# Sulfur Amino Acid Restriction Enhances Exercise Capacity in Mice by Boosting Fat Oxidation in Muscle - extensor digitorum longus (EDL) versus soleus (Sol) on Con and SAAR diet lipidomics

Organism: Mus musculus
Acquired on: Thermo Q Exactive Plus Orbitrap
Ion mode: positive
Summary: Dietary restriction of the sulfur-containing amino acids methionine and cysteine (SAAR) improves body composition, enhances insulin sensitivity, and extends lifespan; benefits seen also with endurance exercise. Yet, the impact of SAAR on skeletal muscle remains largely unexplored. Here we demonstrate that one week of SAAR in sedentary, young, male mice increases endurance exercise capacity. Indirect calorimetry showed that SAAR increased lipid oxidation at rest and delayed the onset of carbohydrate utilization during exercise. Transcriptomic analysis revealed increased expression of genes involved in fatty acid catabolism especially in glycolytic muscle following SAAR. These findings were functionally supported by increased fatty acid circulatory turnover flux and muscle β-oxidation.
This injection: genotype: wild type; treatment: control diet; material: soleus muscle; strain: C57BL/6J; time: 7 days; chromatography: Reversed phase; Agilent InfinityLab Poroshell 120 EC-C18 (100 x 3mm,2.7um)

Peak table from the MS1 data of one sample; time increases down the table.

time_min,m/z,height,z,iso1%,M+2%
17.72,754.655,2.3e6,1,50,-
17.72,724.644,1.5e6,1,46,-
17.72,748.627,7.6e5,-,-,-
17.72,577.591,7.6e5,1,59,-
17.72,819.737,7.5e5,-,-,-
17.72,577.501,6.6e5,-,-,-
17.72,652.660,6.3e5,-,-,-
17.72,694.633,6.3e5,-,-,-
17.72,718.616,6.1e5,-,-,-
17.72,810.681,6.0e5,-,-,-
17.72,570.443,5.9e5,-,-,-
17.72,796.665,5.2e5,-,-,-
17.72,637.623,4.5e5,-,-,-
17.74,892.759,2.3e6,1,64,-
17.74,958.806,2.3e6,1,66,-
17.74,770.628,1.9e6,1,57,-
17.74,756.612,1.7e6,1,47,-
17.74,760.674,1.1e6,-,-,-
17.74,683.164,6.8e5,-,-,-
17.74,793.610,6.7e5,1,56,-
17.74,665.571,6.6e5,-,-,-
17.74,792.670,5.4e5,-,-,-
17.74,954.811,4.9e5,1,79,-
17.74,964.908,4.3e5,-,-,-
17.74,971.802,3.5e5,-,-,-
17.77,884.733,3.5e6,1,66,-
17.77,896.741,1.5e6,-,-,-
17.77,951.802,5.6e5,-,-,-
17.77,468.382,4.4e5,-,-,-
17.77,547.472,4.3e5,-,-,-
17.77,951.703,4.2e5,-,-,-
17.79,834.717,2.5e6,-,-,-
17.79,529.461,1.8e6,1,36,-
17.79,814.669,1.6e6,1,65,-
17.79,594.618,8.3e5,1,54,-
17.79,288.289,7.4e5,-,-,-
17.79,922.754,6.4e5,-,-,-
17.79,664.696,6.1e5,-,-,-
17.79,800.653,5.6e5,-,-,-
17.79,941.778,4.5e5,-,-,-
17.79,646.648,3.9e5,-,-,-
17.79,667.661,3.8e5,-,-,-
17.79,703.653,3.7e5,-,-,-
17.81,683.656,1.3e6,-,-,-
17.81,664.659,1.1e6,-,-,-
17.81,902.780,7.2e5,-,-,-
17.81,729.649,6.9e5,-,-,-
17.81,699.595,6.6e5,-,-,-
17.81,782.628,5.5e5,-,-,-
17.81,749.546,5.1e5,-,-,-
17.81,826.671,5.0e5,-,-,-
17.81,863.537,3.7e5,-,-,-
17.84,918.775,2.7e6,1,68,-
17.84,713.567,2.7e6,1,48,-
17.84,575.503,1.8e6,1,42,-
17.84,780.670,1.7e6,1,45,-
17.84,749.639,1.1e6,1,51,-
17.84,435.346,1.1e6,1,25,-
17.84,750.659,1.1e6,1,55,-
17.84,708.013,5.6e5,-,-,-
17.84,978.775,5.4e5,-,-,-
17.84,774.643,5.1e5,-,-,-
17.84,314.247,4.1e5,-,-,-
17.84,860.879,4.1e5,-,-,-
17.84,836.697,3.9e5,-,-,-
17.86,758.628,2.1e6,1,51,14
17.86,885.715,1.5e6,1,64,-
17.86,847.738,1.1e6,1,49,-
17.86,603.534,1.1e6,1,46,-
17.86,786.651,1.1e6,1,60,-
17.86,699.548,9.5e5,1,56,-
17.86,876.764,9.2e5,1,62,-
17.86,411.346,8.2e5,-,-,-
17.86,934.841,6.5e5,-,-,-
17.86,800.669,6.3e5,-,-,-
17.86,804.670,5.4e5,1,61,-
17.86,572.524,4.6e5,-,-,-
17.86,269.226,3.9e5,-,-,-
17.88,835.721,1.6e6,-,-,-
17.88,893.721,1.1e6,1,67,-
17.88,900.742,9.8e5,1,59,-
17.88,845.723,7.6e5,1,83,-
17.88,573.487,7.4e5,1,39,-
17.88,828.650,6.7e5,-,-,-
17.88,980.827,6.1e5,1,92,-
17.91,950.837,8.6e5,1,92,-
17.91,407.315,4.0e5,-,-,-
17.91,807.689,3.6e5,-,-,-
17.93,818.721,2.6e6,1,54,14
17.93,762.660,1.5e6,1,46,-
17.93,829.727,1.4e6,-,-,-
17.93,601.518,1.1e6,1,45,-
17.93,739.583,9.1e5,1,43,-
17.93,873.754,7.3e5,-,-,-
17.93,936.819,6.6e5,-,-,-
17.93,369.351,4.5e5,-,-,-
17.93,739.702,4.0e5,-,-,-
17.93,799.655,3.9e5,-,-,-
17.93,437.362,3.6e5,-,-,-
17.95,956.790,2.4e6,1,69,-
17.95,962.837,1.9e6,1,63,-
17.95,602.493,1.6e6,1,53,-
17.95,784.644,1.3e6,1,54,-
17.95,843.706,1.2e6,1,62,-
17.95,589.481,8.5e5,-,-,-
17.95,522.560,5.8e5,-,-,-
17.95,927.705,4.2e5,-,-,-
17.98,911.730,3.6e6,1,66,-
17.98,816.706,3.1e6,1,58,-
17.98,976.853,2.5e6,1,69,27
17.98,271.241,1.4e6,1,22,-
17.98,930.810,1.0e6,1,61,-
17.98,300.231,5.0e5,-,-,-
17.98,437.471,3.9e5,-,-,-
17.98,949.826,3.9e5,-,-,-
18.00,988.853,2.8e6,1,67,-
18.00,392.287,1.3e6,-,-,-
18.00,636.665,9.0e5,1,53,-
18.00,944.790,7.5e5,1,67,-
18.00,962.677,7.4e5,1,78,-
18.00,828.706,5.8e5,-,-,-
18.00,830.687,4.7e5,1,59,-
18.00,791.840,4.7e5,-,-,-
18.00,978.831,3.7e5,-,-,-
18.02,855.743,3.3e6,1,56,18
18.02,544.508,3.1e6,1,36,-
18.02,878.779,8.9e5,1,71,-
18.02,527.482,8.4e5,-,-,-
18.02,894.775,7.4e5,1,76,-
18.02,626.571,6.8e5,1,45,-
18.02,790.836,5.6e5,-,-,-
18.02,599.503,5.2e5,-,-,-
18.02,277.216,3.8e5,-,-,-
18.05,666.601,5.1e5,-,-,-
18.05,812.733,5.0e5,-,-,-
18.05,976.694,4.2e5,1,71,-
18.05,553.519,4.0e5,-,-,-
18.05,718.644,3.8e5,-,-,-
18.07,830.724,1.2e6,1,61,-
18.07,570.545,5.0e5,-,-,-
18.07,678.675,4.8e5,-,-,-
18.07,705.601,3.9e5,-,-,-
18.09,842.665,1.8e6,1,59,17
18.09,961.825,1.7e6,-,-,-
18.09,583.425,1.5e6,1,48,-
18.09,613.447,1.3e6,1,39,-
18.09,842.722,1.1e6,1,51,-
18.09,936.802,7.6e5,-,-,-
18.09,980.790,6.0e5,1,59,-
18.09,615.497,5.8e5,-,-,-
18.09,973.819,5.1e5,-,-,-
18.09,823.738,4.6e5,-,-,-
18.09,689.568,4.2e5,-,-,-
18.09,953.718,3.9e5,-,-,-
18.12,869.722,2.4e6,1,62,-
18.12,657.592,2.1e6,1,47,-
18.12,956.826,1.9e6,1,69,-
18.12,768.708,1.6e6,1,65,32
18.12,740.676,1.5e6,1,48,-
18.12,904.795,1.3e6,1,67,-
18.12,551.503,1.2e6,1,38,-
18.12,986.872,5.3e5,1,62,-
18.12,793.611,4.8e5,-,-,-
18.12,899.761,4.7e5,-,-,-
18.12,584.560,4.7e5,-,-,-
18.12,529.461,4.7e5,-,-,-
18.12,852.764,4.2e5,-,-,-
18.14,818.735,5.1e5,-,-,-
18.16,920.790,2.1e6,1,57,23
18.16,411.346,1.5e6,1,27,-
18.16,849.754,1.3e6,1,54,-
18.16,948.857,1.2e6,1,62,-
18.16,968.827,1.2e6,1,67,-
18.16,936.857,7.4e5,1,79,-
18.16,794.617,5.6e5,-,-,-
18.19,895.737,2.9e6,1,67,-
18.19,577.518,2.6e6,1,38,-
18.19,739.663,1.3e6,-,-,-
18.19,888.707,1.3e6,1,55,-
18.19,940.795,1.1e6,1,66,-
18.19,608.633,9.3e5,1,42,-
18.19,782.686,8.5e5,1,52,-
18.19,752.675,8.4e5,-,-,-
18.19,751.654,6.9e5,-,-,-
18.19,874.749,6.3e5,-,-,-
18.19,591.607,6.1e5,1,41,-
18.19,994.842,4.9e5,1,96,-
18.19,679.715,4.6e5,-,-,-
18.19,982.807,4.6e5,-,-,-
18.19,854.743,4.3e5,-,-,-
18.19,811.662,3.9e5,-,-,-
18.19,696.649,3.7e5,-,-,-
18.19,891.704,3.4e5,-,-,-
18.21,982.842,1.9e6,1,61,-
18.21,437.362,1.6e6,1,29,-
18.21,715.583,1.3e6,1,47,-
18.21,900.765,6.2e5,-,-,-
18.21,699.603,6.0e5,1,46,-
18.21,997.861,4.1e5,-,-,-
18.21,927.776,3.6e5,-,-,-
18.23,875.770,7.6e5,-,-,-
18.23,466.258,6.3e5,-,-,-
18.26,764.675,2.0e6,1,55,-
18.26,681.418,2.0e6,1,40,24
18.26,528.477,1.3e6,-,-,-
18.26,647.983,1.1e6,1,42,-
18.26,806.686,9.8e5,1,40,-
18.26,511.451,9.3e5,-,-,-
18.26,762.558,6.9e5,1,65,-
18.26,917.720,5.9e5,1,61,-
18.26,522.560,5.8e5,-,-,-
18.26,780.755,5.5e5,1,57,-
18.26,669.438,4.3e5,-,-,-
18.26,479.319,4.2e5,-,-,-
18.26,809.704,4.0e5,-,-,-
18.26,439.377,3.5e5,-,-,-
18.28,800.673,1.9e6,1,68,33
18.28,741.598,1.3e6,1,48,-
18.28,946.806,1.3e6,1,63,-
18.28,704.628,1.1e6,-,-,-
18.28,913.746,1.0e6,1,47,-
18.28,646.935,9.7e5,1,34,-
18.28,622.649,8.5e5,1,55,-
18.28,605.623,7.6e5,1,41,-
18.28,512.300,6.0e5,-,-,-
18.28,962.872,5.9e5,1,66,-
18.28,409.330,4.3e5,-,-,-
18.28,708.512,4.2e5,-,-,-
18.28,777.670,4.0e5,-,-,-
18.28,795.618,3.6e5,-,-,-
18.30,786.744,3.3e6,-,-,-
18.30,746.676,2.9e6,-,-,-
18.30,478.388,2.3e6,1,30,-
18.30,790.729,1.8e6,1,22,-
18.30,784.728,1.7e6,1,49,-
18.30,857.759,9.1e5,-,-,-
18.30,539.482,9.0e5,1,49,-
18.30,678.711,8.7e5,-,-,-
18.30,692.727,7.9e5,1,59,-
18.30,464.373,7.5e5,-,-,-
18.30,604.538,5.7e5,-,-,-
18.32,759.671,2.1e6,-,-,-
18.32,525.466,1.9e6,1,38,-
18.32,939.761,1.3e6,1,64,21
18.32,845.721,1.3e6,1,62,21
18.32,730.681,9.8e5,1,62,-
18.32,492.404,7.3e5,-,-,-
18.32,810.659,7.1e5,-,-,-
18.32,542.492,5.1e5,-,-,-
18.32,767.779,3.4e5,-,-,-
18.32,463.377,3.4e5,-,-,-
18.35,872.741,1.8e6,1,28,-
18.35,698.628,1.1e6,1,57,-
18.35,832.702,9.9e5,1,55,-
18.35,797.687,7.1e5,1,59,-
18.35,837.521,5.0e5,-,-,-
18.35,924.770,4.0e5,-,-,-
18.37,836.675,6.8e5,1,55,-
18.37,880.794,6.2e5,1,45,-
18.39,944.827,2.3e6,1,62,-
18.39,932.826,1.6e6,1,67,-
18.39,747.679,1.4e6,-,-,-
18.39,759.716,1.2e6,-,-,-
18.39,893.721,9.3e5,-,-,-
18.39,767.615,8.3e5,1,60,-
18.39,727.578,7.3e5,1,51,-
18.39,556.529,6.5e5,-,-,-
18.42,871.737,2.9e6,-,-,-
18.42,958.842,2.8e6,1,65,-
18.42,970.842,2.2e6,1,73,-
18.42,972.858,2.1e6,1,64,-
18.42,946.842,1.8e6,1,72,-
18.42,906.810,1.0e6,1,56,-
18.42,828.698,9.2e5,1,49,-
18.42,776.713,5.8e5,-,-,-
18.42,936.765,5.6e5,1,71,-
18.42,802.655,4.8e5,-,-,-
18.42,418.222,3.8e5,-,-,-
18.42,953.791,3.7e5,-,-,-
18.42,395.225,3.7e5,-,-,-
18.44,812.674,3.6e6,1,58,-
18.44,844.737,2.9e6,1,52,-
18.44,943.814,9.4e5,-,-,-
18.44,902.779,9.1e5,1,58,-
18.44,300.232,5.3e5,-,-,-
18.44,600.556,4.2e5,-,-,-
18.44,314.247,3.8e5,-,-,-
18.44,923.810,3.4e5,-,-,-
18.46,826.691,1.7e6,-,-,-
18.46,418.258,1.4e6,1,29,-
18.46,901.682,1.1e6,1,66,23
18.46,988.787,9.1e5,1,71,-
18.46,858.719,6.6e5,-,-,-
18.46,269.226,3.5e5,-,-,-
18.46,965.777,3.5e5,1,77,-
18.49,358.200,2.6e6,1,27,-
18.49,934.841,1.2e6,1,60,-
18.49,869.799,1.1e6,1,33,-
18.49,928.795,6.3e5,1,89,-
18.49,892.723,5.1e5,-,-,-
18.49,451.487,4.9e5,-,-,-
18.49,468.513,3.4e5,-,-,-
18.51,870.753,2.0e6,1,51,-
18.51,394.222,1.6e6,-,-,-
18.51,942.811,1.5e6,-,-,-
18.51,984.857,1.5e6,1,78,-
18.51,376.211,1.4e6,-,-,-
18.51,793.631,1.2e6,1,47,-
18.51,436.268,9.2e5,-,-,-
18.51,796.739,8.1e5,1,60,-
18.51,938.779,8.0e5,-,-,-
18.51,911.810,7.5e5,-,-,-
18.51,641.302,7.2e5,-,-,-
18.51,996.858,6.4e5,-,-,-
18.51,998.874,5.5e5,-,-,-
18.51,862.693,5.4e5,1,69,-
18.51,832.882,5.0e5,1,62,-
18.51,777.717,4.0e5,-,-,-
18.51,962.781,3.9e5,1,77,-
18.53,782.723,1.7e6,1,57,-
18.53,784.675,8.7e5,-,-,-
18.53,505.497,7.0e5,-,-,-
18.53,654.602,5.0e5,-,-,-
18.53,850.692,3.9e5,-,-,-
18.53,955.806,3.7e5,-,-,-
18.56,572.539,1.7e6,1,43,-
18.56,522.524,1.5e6,1,31,-
18.56,960.857,1.4e6,1,63,-
18.56,919.737,8.1e5,1,61,-
18.56,767.694,6.7e5,-,-,-
18.56,607.493,6.3e5,-,-,-
18.56,540.534,6.2e5,-,-,-
18.56,465.502,5.1e5,-,-,-
18.56,877.784,5.0e5,-,-,-
18.56,948.822,5.0e5,-,-,-
18.56,439.377,4.2e5,-,-,-
18.56,908.825,4.1e5,-,-,-
18.56,521.456,3.8e5,-,-,-
18.58,838.690,2.9e6,-,-,-
18.58,852.707,2.8e6,1,53,57
18.58,808.703,6.9e5,1,63,-
18.58,918.740,6.6e5,-,-,-
18.58,968.910,6.3e5,1,53,-
18.58,598.576,6.3e5,-,-,-
18.58,939.782,5.0e5,-,-,-
18.58,879.782,4.0e5,-,-,-
18.60,441.299,1.4e6,1,34,-
18.60,884.712,1.2e6,-,-,-
18.60,885.715,1.2e6,1,30,-
18.60,331.190,1.0e6,-,-,-
18.60,591.440,1.0e6,1,58,-
18.60,744.697,9.1e5,-,-,-
18.60,263.127,8.8e5,-,-,-
18.60,545.507,7.3e5,-,-,-
18.60,922.729,7.0e5,1,75,-
18.60,739.566,6.6e5,1,72,-
18.60,833.584,6.2e5,-,-,-
18.60,319.190,6.1e5,-,-,-
18.60,905.714,5.5e5,-,-,-
18.60,258.279,5.3e5,-,-,-
18.60,395.366,5.1e5,-,-,-
18.60,911.730,4.9e5,-,-,-
18.60,910.726,4.8e5,-,-,-
18.60,685.517,4.2e5,-,-,-
18.60,951.881,3.9e5,-,-,-
18.60,413.267,3.5e5,-,-,-
18.63,920.825,3.6e6,1,70,22
18.63,891.696,2.8e6,1,59,19
18.63,853.680,2.8e6,1,59,85
18.63,713.549,2.6e6,1,48,19
18.63,645.487,2.4e6,1,54,-
18.63,467.315,2.3e6,1,28,-
18.63,535.377,2.3e6,1,40,-
18.63,603.440,2.2e6,1,50,-
18.63,577.424,1.8e6,1,41,-
18.63,399.252,1.6e6,-,-,-
18.63,509.362,1.6e6,1,37,-
18.63,813.396,1.3e6,-,-,-
18.63,671.502,1.3e6,1,54,-
18.63,523.378,1.3e6,-,-,-
18.63,659.502,1.2e6,1,56,-
18.63,811.923,1.2e6,1,71,-
18.63,937.821,1.1e6,-,-,-
18.63,926.720,1.1e6,1,71,-
18.63,826.668,9.6e5,1,63,-
18.63,507.346,7.6e5,-,-,-
18.63,818.733,7.4e5,1,57,-
18.63,699.534,7.1e5,1,49,-
18.63,599.554,7.0e5,-,-,-
18.63,936.742,7.0e5,1,80,-
18.63,251.127,6.6e5,-,-,-
18.63,702.649,6.4e5,-,-,-
18.63,619.638,6.1e5,-,-,-
18.63,727.563,6.0e5,-,-,-
18.63,869.683,5.9e5,-,-,-
18.63,259.241,5.7e5,-,-,-
18.63,617.455,5.7e5,-,-,-
18.63,976.888,5.6e5,-,-,-
18.63,477.445,5.3e5,-,-,-
18.63,439.283,4.9e5,-,-,-
